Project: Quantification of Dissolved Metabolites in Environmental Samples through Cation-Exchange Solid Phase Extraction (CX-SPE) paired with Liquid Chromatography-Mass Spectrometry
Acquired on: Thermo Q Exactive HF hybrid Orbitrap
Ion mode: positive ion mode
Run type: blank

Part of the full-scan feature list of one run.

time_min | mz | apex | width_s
15.08 | 284.870 | 2.0e5 | 19
15.10 | 306.852 | 1.2e5 | 22
15.11 | 164.921 | 8.4e5 | 67
15.15 | 60.058 | 4.9e5 | 7
15.15 | 204.913 | 2.4e5 | 122
15.39 | 60.058 | 4.8e5 | 15
15.39 | 62.061 | 2.6e5 | 21
15.43 | 179.035 | 1.4e5 | 69
15.49 | 60.058 | 4.9e5 | 7
15.49 | 97.992 | 1.2e5 | 308
15.67 | 60.058 | 5.0e5 | 9
15.80 | 60.058 | 5.1e5 | 10
15.89 | 87.092 | 2.9e5 | 4
15.95 | 60.058 | 5.4e5 | 14
16.13 | 60.058 | 5.7e5 | 12
16.13 | 104.071 | 1.4e5 | 105
16.30 | 87.092 | 3.5e5 | 4
17.12 | 60.058 | 6.3e5 | 89
17.30 | 87.092 | 2.1e5 | 4
17.43 | 117.114 | 2.2e5 | 40
17.87 | 62.061 | 1.6e5 | 251
18.00 | 60.058 | 5.6e5 | 18
18.04 | 74.061 | 1.4e5 | 501
18.23 | 87.092 | 2.6e5 | 4
18.55 | 87.092 | 1.6e6 | 4
18.55 | 73.077 | 1.0e6 | 4
18.55 | 117.114 | 2.7e5 | 35
18.55 | 153.090 | 2.5e5 | 389
18.55 | 111.092 | 2.2e5 | 4
18.55 | 85.077 | 2.1e5 | 4
18.55 | 156.991 | 2.1e5 | 4
18.61 | 104.071 | 1.2e5 | 79
18.79 | 60.064 | 1.9e6 | 850
18.81 | 60.058 | 6.2e5 | 87
19.17 | 104.071 | 1.2e5 | 67
19.35 | 87.092 | 1.4e5 | 6
19.53 | 162.009 | 1.8e5 | 730
19.81 | 62.982 | 3.7e5 | 387
20.17 | 60.058 | 5.5e5 | 50
20.17 | 141.000 | 2.3e5 | 530
20.25 | 128.954 | 2.9e6 | 367
20.35 | 144.927 | 2.3e5 | 382
20.46 | 168.946 | 2.8e5 | 257
20.76 | 87.092 | 2.7e5 | 4
21.10 | 87.092 | 1.5e5 | 4
21.31 | 234.918 | 3.6e5 | 228
21.33 | 274.910 | 2.0e5 | 199
21.41 | 139.018 | 2.5e5 | 350
21.44 | 60.058 | 5.3e5 | 41
21.47 | 97.992 | 2.3e5 | 318
21.49 | 179.035 | 2.0e5 | 232
21.52 | 87.092 | 2.0e6 | 4
21.52 | 103.087 | 1.0e6 | 7
21.52 | 111.092 | 7.2e5 | 4
21.52 | 126.103 | 6.6e5 | 4
21.52 | 142.098 | 2.4e5 | 4
21.52 | 117.102 | 2.3e5 | 5
21.52 | 115.087 | 1.9e5 | 4
21.52 | 127.087 | 1.8e5 | 4
21.52 | 89.071 | 1.8e5 | 4
21.52 | 113.108 | 1.7e5 | 4
21.54 | 73.077 | 2.0e6 | 4
21.55 | 99.079 | 5.3e5 | 4
